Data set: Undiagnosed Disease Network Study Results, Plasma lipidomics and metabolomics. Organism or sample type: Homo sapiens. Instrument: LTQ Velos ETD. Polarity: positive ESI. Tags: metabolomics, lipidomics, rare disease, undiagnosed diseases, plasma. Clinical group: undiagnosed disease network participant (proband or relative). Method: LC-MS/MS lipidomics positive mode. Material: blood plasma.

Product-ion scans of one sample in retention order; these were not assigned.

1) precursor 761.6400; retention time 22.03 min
743.6182	19
186.0641	13
185.0252	27
184.0072	100

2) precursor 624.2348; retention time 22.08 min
355.0700	8
299.0618	20
295.1033	22
281.0514	32
239.0952	29
225.0430	62
221.0845	100
207.0325	24
149.0449	38
147.0657	14

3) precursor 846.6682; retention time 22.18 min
833.7336	6
816.6427	6
797.3187	13
790.5674	6
788.5855	100
787.5646	61
663.6951	5
661.6193	95
641.2271	8
640.3002	8

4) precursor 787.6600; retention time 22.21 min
769.6704	12
186.1026	6
185.0053	16
184.0004	100

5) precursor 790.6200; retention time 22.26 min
186.0548	6
185.0296	20
184.0091	100

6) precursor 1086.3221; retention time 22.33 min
1051.2778	27
1037.1906	83
1036.5367	20
1035.8097	16
503.0743	46
445.1639	15
429.0817	83
355.0178	100
341.0615	25
281.1052	27

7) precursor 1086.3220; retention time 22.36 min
1053.2214	47
1038.9778	100
504.9967	48
503.0832	41
431.0596	29
429.1380	41
357.2524	26
356.0863	51
355.1109	66
281.0377	33

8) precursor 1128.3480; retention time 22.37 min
1111.9771	23
1111.1226	20
1080.1613	16
1069.3777	22
864.5766	20
825.5208	13
808.6663	13
791.2208	16
499.3065	16
498.2597	100

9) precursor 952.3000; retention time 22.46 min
903.1007	100
902.2400	14
681.0661	8
607.0392	4
311.0075	3
236.9874	20

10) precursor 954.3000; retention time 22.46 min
311.0984	6
239.0762	19
238.0803	25
237.0797	100
223.0641	6
207.0691	3
163.0607	5

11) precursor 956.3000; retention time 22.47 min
313.0956	3
311.0986	4
240.0772	9
239.0761	49
238.0802	44
237.0796	100
223.0639	5
207.0687	4
163.0606	5

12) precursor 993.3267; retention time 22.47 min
975.9080	100
975.2200	96
961.8732	21
935.5514	20
904.7857	20
836.2886	22
810.7646	34
755.6378	37
723.3181	20
373.2911	34

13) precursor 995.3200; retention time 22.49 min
934.6372	41
741.4316	63
698.5746	23
683.7311	28
655.6447	89
629.5265	100
374.2028	52

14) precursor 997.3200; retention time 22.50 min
979.6484	35
948.0325	100
934.6912	29
912.8490	87
908.8995	48
895.7080	28
791.6758	31
677.3064	51
534.7958	43
281.2542	31

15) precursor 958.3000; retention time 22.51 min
909.1312	100
908.4039	34
907.4259	9
705.3849	4
704.3979	19
703.4239	8
374.1351	4
238.9809	8
237.9859	5
237.0077	7

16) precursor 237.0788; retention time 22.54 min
220.1210	9
219.2672	100
205.1136	6
191.1073	6
179.0505	27
177.0302	19
139.1661	9
136.9847	11
123.1015	6
104.0009	45

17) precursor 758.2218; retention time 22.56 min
415.0374	57
359.0290	47
355.0704	46
341.0180	74
299.0620	62
281.0515	100
225.0432	25
221.0846	49
149.0450	57
147.0658	20

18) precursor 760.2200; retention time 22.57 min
417.0348	48
359.0287	36
343.0156	43
341.0176	55
299.0618	62
283.0484	46
282.0515	37
281.0513	100
221.0844	58
149.0448	82

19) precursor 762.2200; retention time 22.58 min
417.0346	26
361.0264	23
357.0674	22
343.0156	36
301.0591	28
283.0484	42
281.0512	34
221.0842	22
184.0734	100
149.0449	40

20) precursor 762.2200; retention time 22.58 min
638.5557	44
506.9807	98
505.9945	68
505.0008	92
432.0074	34
430.9750	50
282.9578	100
281.9507	57
280.9398	70
183.9756	40

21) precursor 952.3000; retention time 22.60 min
903.1803	100
902.4786	19
681.0660	8
607.0675	4
237.0686	18

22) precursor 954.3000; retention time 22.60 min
311.0982	6
239.0760	18
238.0800	25
237.0795	100
223.0639	5
207.0689	4
163.0607	4

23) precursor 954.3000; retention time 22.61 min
905.1389	100
904.2608	12
683.2230	5
311.0217	3
238.0676	3
237.0507	13

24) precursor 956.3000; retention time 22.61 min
313.0954	4
311.0981	5
240.0777	7
239.0761	45
238.0798	37
237.0795	100
223.0642	5
163.0607	6

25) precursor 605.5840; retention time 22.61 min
588.4575	100
587.6838	11
570.4496	100
569.4990	7
346.2338	76
345.3033	4
300.2567	3
299.1655	84

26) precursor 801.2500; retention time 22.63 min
783.6440	5
782.5427	21
184.9418	13
183.9765	100

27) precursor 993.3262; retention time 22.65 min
976.6829	97
975.6907	100
974.7862	34
950.6281	27
923.6774	23
912.1617	51
908.5487	48
861.5563	23
821.7062	33
795.5474	35

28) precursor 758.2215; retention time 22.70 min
415.0372	59
359.0289	49
355.0703	47
341.0179	75
299.0619	65
281.0513	100
225.0430	28
221.0845	48
149.0449	57
147.0657	22

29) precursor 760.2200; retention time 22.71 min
417.0353	44
415.0375	34
355.0703	34
343.0159	48
341.0179	49
299.0616	56
283.0487	38
281.0515	100
221.0844	58
149.0449	79

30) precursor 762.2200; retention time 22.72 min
638.6152	98
507.0504	89
506.0884	43
505.1153	100
433.0652	38
431.0728	65
284.0738	35
283.0803	96
282.0698	54
281.0576	61
